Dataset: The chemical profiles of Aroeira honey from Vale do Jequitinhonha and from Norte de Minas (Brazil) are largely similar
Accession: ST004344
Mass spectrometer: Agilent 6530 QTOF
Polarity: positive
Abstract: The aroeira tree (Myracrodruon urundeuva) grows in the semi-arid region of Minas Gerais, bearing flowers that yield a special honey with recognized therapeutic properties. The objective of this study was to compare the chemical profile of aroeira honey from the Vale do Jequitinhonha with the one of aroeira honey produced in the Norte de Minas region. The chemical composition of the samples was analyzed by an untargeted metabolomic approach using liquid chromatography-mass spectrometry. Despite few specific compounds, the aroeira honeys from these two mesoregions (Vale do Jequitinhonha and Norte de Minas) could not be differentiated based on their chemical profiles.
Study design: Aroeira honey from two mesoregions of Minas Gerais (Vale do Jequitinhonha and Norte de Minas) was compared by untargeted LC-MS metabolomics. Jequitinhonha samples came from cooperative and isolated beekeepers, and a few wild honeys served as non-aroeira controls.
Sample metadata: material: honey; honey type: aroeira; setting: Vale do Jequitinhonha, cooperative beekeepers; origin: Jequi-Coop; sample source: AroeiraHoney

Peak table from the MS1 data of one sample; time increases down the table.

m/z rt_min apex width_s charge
263.155 11.58 1.7e3 8 -
245.080 11.58 1.7e3 4 -
282.112 11.58 1.6e3 3 -
339.226 11.58 1.5e3 4 -
253.144 11.58 1.5e3 8 -
259.126 11.58 1.4e3 7 -
195.122 11.58 1.1e3 5 -
431.138 11.59 4.5e3 4 1
329.172 11.59 3.8e3 8 1
185.117 11.59 3.0e3 8 -
393.298 11.59 2.9e3 31 1
153.091 11.59 2.9e3 7 -
297.240 11.59 2.7e3 19 -
212.091 11.59 2.5e3 6 -
505.210 11.59 2.5e3 4 -
407.123 11.59 2.2e3 5 -
389.111 11.59 2.1e3 6 -
641.217 11.59 1.6e3 3 -
195.069 11.59 1.2e3 4 -
371.100 11.59 1.2e3 3 -
465.143 11.59 1.1e3 3 -
421.172 11.59 5.4e3 3 1
625.248 11.59 4.8e3 3 1
193.072 11.59 4.8e3 5 -
249.042 11.59 4.3e3 6 -
603.269 11.59 4.0e3 4 1
171.101 11.59 2.8e3 6 -
135.081 11.59 2.7e3 6 -
609.260 11.59 2.6e3 3 1
157.122 11.59 2.5e3 4 -
102.128 11.59 2.4e3 31 -
252.109 11.59 2.1e3 5 -
453.117 11.59 2.0e3 5 -
436.186 11.59 1.5e3 4 -
309.089 11.59 1.5e3 6 -
647.231 11.59 1.2e3 2 -
251.125 11.59 1.1e3 5 -
353.096 11.59 1.1e3 5 -
387.191 11.60 5.0e3 6 1
255.059 11.60 4.4e3 5 -
240.139 11.60 2.6e3 6 -
153.023 11.60 2.2e3 5 -
231.052 11.60 1.8e3 5 -
423.162 11.60 1.6e3 5 -
325.037 11.60 1.5e3 6 -
515.153 11.60 1.2e3 8 -
257.134 11.61 3.4e3 12 -
365.104 11.61 2.2e3 3 -
361.116 11.61 2.1e3 5 -
459.131 11.61 1.9e3 4 -
144.175 11.61 1.7e3 30 -
330.125 11.61 1.6e3 6 -
351.141 11.61 1.1e3 4 -
445.796 11.62 2.7e3 35 -
478.172 11.62 2.0e3 5 -
279.088 11.62 1.7e3 7 -
641.335 11.62 1.7e3 4 -
325.114 11.62 1.5e3 4 -
443.155 11.62 1.2e3 5 -
279.120 11.62 1.2e3 5 -
261.132 11.62 1.2e3 11 -
281.135 11.62 1.1e3 5 -
241.122 11.63 2.7e3 4 -
229.142 11.63 2.6e3 4 -
108.083 11.63 2.3e3 4 -
211.130 11.63 2.0e3 8 -
384.198 11.63 1.5e3 4 -
353.303 11.63 1.4e3 24 -
943.991 11.63 1.3e3 35 -
425.218 11.63 1.1e3 3 -
152.017 11.63 1.1e3 6 -
127.040 11.63 1.1e3 8 -
373.185 11.64 2.7e3 4 -
297.128 11.64 1.6e3 4 -
348.119 11.64 1.5e3 8 -
277.100 11.64 1.5e3 8 -
287.145 11.64 1.4e3 5 -
503.180 11.64 1.3e3 4 -
381.093 11.64 1.2e3 5 -
325.271 11.64 1.1e3 19 -
149.060 11.65 2.7e3 17 -
135.117 11.65 2.3e3 5 -
365.107 11.65 2.3e3 8 -
349.096 11.65 2.0e3 6 -
163.115 11.65 1.1e3 9 -
179.068 11.65 1.1e3 10 -
365.154 11.65 1.1e3 5 -
259.122 11.65 1.8e3 8 -
190.087 11.65 1.8e3 4 -
252.105 11.65 1.5e3 6 -
172.039 11.65 1.4e3 5 -
528.220 11.65 1.3e3 5 -
224.139 11.65 1.2e3 10 -
123.099 11.66 3.6e3 34 -
281.046 11.66 1.3e3 12 -
149.094 11.66 1.3e3 7 -
118.087 11.67 2.6e3 30 -
412.176 11.67 1.7e3 5 -
385.150 11.67 1.4e3 10 -
117.070 11.67 1.1e3 6 -
223.130 11.68 4.0e3 7 -
227.126 11.68 3.7e3 6 -
217.080 11.68 1.8e3 7 -
346.180 11.68 1.7e3 4 -
181.054 11.68 1.5e3 7 -
383.187 11.68 1.2e3 5 -
311.149 11.68 1.1e3 8 -
122.127 11.68 1.1e3 4 -
261.103 11.69 5.6e3 5 1
181.052 11.69 1.7e3 6 -
281.099 11.69 1.4e3 4 -
209.116 11.69 1.3e3 5 -
191.105 11.70 3.0e3 6 -
537.251 11.70 2.8e3 4 -
237.103 11.70 2.6e3 4 -
337.121 11.70 2.2e3 7 -
159.083 11.70 1.8e3 31 -
133.102 11.70 1.5e3 16 -
273.171 11.70 1.5e3 8 -
170.997 11.70 1.5e3 24 -
331.110 11.70 1.5e3 3 -
158.062 11.70 1.3e3 7 -
119.087 11.70 1.2e3 9 -
243.121 11.70 2.7e3 4 -
381.144 11.70 2.3e3 19 -
268.067 11.70 2.1e3 16 -
133.064 11.70 1.4e3 5 -
441.298 11.70 1.4e3 31 -
185.120 11.70 1.4e3 3 -
167.034 11.71 1.5e3 30 -
414.197 11.71 1.4e3 4 -
286.145 11.71 1.4e3 4 -
321.097 11.71 1.4e3 4 -
240.138 11.71 1.3e3 4 -
446.169 11.72 2.5e3 6 1
232.134 11.72 2.4e3 37 -
201.123 11.72 2.2e3 15 -
391.285 11.72 2.1e3 42 -
277.180 11.72 1.3e3 4 -
373.182 11.73 4.5e3 4 -
406.218 11.73 3.3e3 5 2
318.125 11.73 3.0e3 4 -
446.174 11.73 2.9e3 5 -
353.101 11.73 2.1e3 5 -
241.122 11.73 2.0e3 7 -
323.090 11.73 2.0e3 4 -
283.097 11.73 1.8e3 5 -
432.192 11.73 1.5e3 3 -
404.162 11.73 1.2e3 5 -
118.917 11.74 2.2e3 12 -
432.186 11.74 1.6e3 7 -
450.209 11.74 1.3e3 7 -
395.204 11.75 2.1e3 4 -
317.124 11.75 1.5e3 10 -
383.123 11.75 1.2e3 4 -
331.176 11.75 1.2e3 6 -
368.070 11.75 1.1e3 6 -
281.138 11.75 1.3e3 8 -
144.080 11.75 1.3e3 11 -
130.065 11.76 5.4e3 4 -
410.150 11.76 3.6e3 4 -
243.156 11.76 1.9e3 3 -
411.157 11.76 1.9e3 4 -
307.141 11.76 1.2e3 7 -
373.143 11.76 1.1e3 4 -
130.159 11.77 3.9e3 36 -
279.159 11.77 1.9e3 35 -
331.172 11.77 1.8e3 8 -
281.100 11.77 1.4e3 2 -
271.113 11.77 1.2e3 6 -
456.190 11.77 1.1e3 5 -
344.149 11.78 3.3e3 5 -
289.154 11.78 2.2e3 6 -
217.100 11.78 1.6e3 5 -
165.055 11.78 1.4e3 34 -
448.184 11.78 1.3e3 5 -
307.106 11.78 1.3e3 6 -
279.116 11.78 1.2e3 8 -
150.128 11.78 1.1e3 24 -
158.060 11.79 2.2e3 4 -
142.123 11.79 1.6e3 8 -
227.119 11.79 1.5e3 4 -
311.107 11.79 1.5e3 3 -
238.045 11.79 1.2e3 4 -
193.072 11.79 1.2e3 6 -
186.149 11.79 1.2e3 25 -
127.074 11.79 1.1e3 24 -
393.116 11.80 5.2e3 5 1
211.082 11.80 3.2e3 4 -
136.113 11.80 1.6e3 23 -
366.131 11.80 1.3e3 4 -
361.219 11.80 1.3e3 13 -
123.045 11.80 1.3e3 7 -
273.004 11.80 1.2e3 3 -
250.084 11.80 1.2e3 8 -
307.115 11.80 1.1e3 7 -
255.061 11.80 1.1e3 6 -
232.029 11.81 5.1e3 4 -
175.024 11.81 4.9e3 4 -
368.098 11.81 4.8e3 3 -
107.049 11.81 4.4e3 5 -
194.994 11.81 3.6e3 3 -
359.020 11.81 3.4e3 3 -
194.974 11.81 3.3e3 5 -
479.119 11.81 3.3e3 3 1
288.979 11.81 2.7e3 4 -
248.960 11.81 2.6e3 4 -
347.044 11.81 2.4e3 3 -
218.050 11.81 2.3e3 5 -
402.089 11.81 2.2e3 5 -
384.075 11.81 2.2e3 3 -
235.062 11.81 2.2e3 5 -
331.108 11.81 2.0e3 6 -
118.068 11.81 1.8e3 3 -
349.092 11.81 1.7e3 7 -
147.984 11.81 1.7e3 4 -
323.138 11.81 1.6e3 7 -
108.056 11.81 1.5e3 5 -
206.975 11.81 1.4e3 3 -
303.146 11.81 1.2e3 6 -
359.125 11.81 1.2e3 4 -
221.117 11.81 1.1e3 14 -
363.122 11.81 5.5e3 4 -
379.106 11.81 4.8e3 4 1
217.053 11.81 4.2e3 5 -
249.042 11.81 3.9e3 3 -
233.073 11.81 3.3e3 4 -
221.030 11.81 3.1e3 4 -
365.033 11.81 3.1e3 3 -
262.238 11.81 2.9e3 6 -
209.049 11.81 2.8e3 5 -
110.976 11.81 2.3e3 33 -
369.101 11.81 2.3e3 5 -
240.943 11.81 2.2e3 38 -
105.046 11.81 2.2e3 4 -
306.103 11.81 2.0e3 4 -
362.102 11.81 1.5e3 4 -
133.062 11.81 1.3e3 10 -
281.175 11.81 1.2e3 7 -
375.135 11.81 1.2e3 6 -
401.090 11.81 1.2e3 3 -
685.359 11.81 1.1e3 4 -
469.155 11.82 3.5e3 5 1
371.066 11.82 2.8e3 5 -
386.111 11.82 1.8e3 4 -
389.205 11.82 1.6e3 5 -
186.148 11.82 1.5e3 18 -
305.069 11.82 1.3e3 4 -
136.077 11.82 1.3e3 10 -
236.059 11.82 1.2e3 6 -
358.016 11.82 1.2e3 3 -
289.102 11.83 3.5e3 6 -
237.110 11.83 3.3e3 5 -
167.072 11.83 1.4e3 9 -
358.126 11.83 1.1e3 6 -
312.121 11.83 1.1e3 12 -
209.117 11.84 4.7e3 4 1
369.152 11.84 4.1e3 4 -
246.207 11.84 4.0e3 5 -
367.066 11.84 3.8e3 37 -
291.196 11.84 3.2e3 11 -
289.100 11.84 2.9e3 6 -
181.123 11.84 2.6e3 5 -
153.129 11.84 2.0e3 5 -
253.104 11.84 1.7e3 9 -
149.097 11.84 1.6e3 11 -
273.169 11.84 1.4e3 4 -
299.058 11.84 1.4e3 4 -
269.102 11.84 1.3e3 5 -
167.105 11.84 1.2e3 4 -
134.893 11.84 1.1e3 14 -
384.193 11.84 1.1e3 7 -
191.107 11.85 3.7e3 3 -
270.116 11.85 2.7e3 7 -
149.046 11.85 2.4e3 7 -
322.126 11.85 2.1e3 5 -
355.173 11.85 1.9e3 13 -
163.112 11.85 1.8e3 7 -
210.148 11.85 1.6e3 5 -
151.112 11.85 1.3e3 16 -
136.022 11.85 1.2e3 9 -
242.944 11.86 5.1e3 42 -
316.119 11.86 5.0e3 5 -
111.044 11.86 2.7e3 7 -
270.111 11.86 1.7e3 5 -
121.100 11.86 1.6e3 8 -
299.090 11.86 1.6e3 4 -
425.171 11.86 1.5e3 3 -
111.087 11.86 1.3e3 12 -
338.102 11.86 1.2e3 4 -
243.156 11.86 2.5e3 6 -
161.059 11.86 2.0e3 5 -
129.102 11.86 1.9e3 20 -
198.150 11.86 1.5e3 5 -
255.119 11.86 1.3e3 23 -
428.230 11.87 2.9e3 4 -
353.148 11.87 2.4e3 3 -
138.065 11.87 2.2e3 4 -
264.104 11.87 1.9e3 6 -
195.068 11.87 1.9e3 5 -
352.101 11.87 1.5e3 24 -
281.043 11.87 1.4e3 9 -
169.086 11.87 1.1e3 4 -
116.931 11.87 1.1e3 12 -
257.108 11.88 2.7e3 4 -
154.062 11.88 2.2e3 5 -
263.121 11.88 2.0e3 7 -
195.064 11.88 1.8e3 7 -
297.028 11.88 1.6e3 5 -
454.205 11.88 1.2e3 3 -
412.176 11.89 3.7e3 4 1
151.075 11.89 1.5e3 10 -
239.129 11.89 1.3e3 3 -
245.076 11.89 1.2e3 7 -
275.118 11.90 3.7e3 5 -
281.048 11.90 1.3e3 6 -
253.141 11.91 4.6e3 7 -
449.790 11.91 2.2e3 13 -
581.278 11.91 2.1e3 4 -
441.802 11.91 1.7e3 18 -
405.107 11.91 1.6e3 4 -
313.175 11.91 1.2e3 13 -
243.122 11.91 1.1e3 13 -
121.052 11.92 5.6e3 22 -
365.112 11.92 3.7e3 4 -
213.148 11.92 3.6e3 8 -
304.133 11.92 1.4e3 4 -
235.089 11.92 1.3e3 6 -
223.094 11.92 2.2e3 6 -
279.064 11.92 2.1e3 3 -
348.087 11.92 1.7e3 15 -
137.096 11.92 1.4e3 11 -
207.103 11.92 1.3e3 7 -
185.117 11.92 1.3e3 7 -
167.061 11.92 1.2e3 5 -
179.069 11.92 1.1e3 10 -
356.140 11.92 1.1e3 5 -
348.124 11.93 2.3e3 22 -
150.127 11.93 1.4e3 10 -
337.162 11.93 1.4e3 4 -
211.065 11.93 1.3e3 6 -
228.100 11.93 1.2e3 4 -
239.088 11.93 1.1e3 5 -
167.032 11.93 1.1e3 9 -
293.129 11.94 4.6e3 5 1
441.175 11.94 2.2e3 9 -
241.944 11.94 1.9e3 33 -
353.304 11.94 1.5e3 15 -
201.019 11.94 1.4e3 5 -
158.154 11.95 3.6e3 30 -
441.171 11.95 3.0e3 5 -
337.118 11.95 2.0e3 8 -
119.086 11.95 1.5e3 18 -
273.176 11.95 1.3e3 9 -
249.110 11.96 3.5e3 5 -
427.100 11.96 2.2e3 10 1
201.126 11.96 1.9e3 9 -
163.075 11.96 1.5e3 5 -
457.182 11.96 1.5e3 6 -
427.142 11.96 1.4e3 15 -
279.067 11.96 1.4e3 3 -
362.174 11.96 1.1e3 6 -
265.144 11.97 4.9e3 4 -
308.139 11.97 2.7e3 4 -
381.145 11.97 2.1e3 10 -
331.111 11.97 1.7e3 10 -
348.086 11.97 1.7e3 9 -
181.085 11.97 1.4e3 5 -
139.075 11.97 1.1e3 4 -
421.207 11.97 1.1e3 7 -
455.182 11.97 3.7e3 6 -
405.247 11.97 3.1e3 10 -
396.179 11.97 2.0e3 6 -
120.081 11.97 2.0e3 10 -
367.101 11.97 1.9e3 3 -
247.132 11.97 1.7e3 6 -
397.183 11.97 1.3e3 8 -
369.152 11.97 1.2e3 3 -
136.931 11.98 4.1e3 35 -
121.029 11.98 3.5e3 8 -
176.988 11.98 2.3e3 4 -
361.096 11.98 1.4e3 5 -
143.062 11.98 1.3e3 3 -
153.091 11.98 1.2e3 13 -
446.795 11.98 1.2e3 6 -
193.162 11.98 1.1e3 3 -
135.117 11.98 1.1e3 3 -
148.112 11.99 3.4e3 36 -
257.117 11.99 2.9e3 6 -
221.116 11.99 2.3e3 4 -
105.070 11.99 2.2e3 5 -
159.084 11.99 2.1e3 7 -
265.024 11.99 1.9e3 7 -
299.115 11.99 1.4e3 7 -
109.074 11.99 1.3e3 6 -
299.158 11.99 1.3e3 4 -
251.163 11.99 1.2e3 6 -
477.162 11.99 1.1e3 6 -
130.065 12.00 3.2e3 5 -
149.059 12.00 2.9e3 6 -
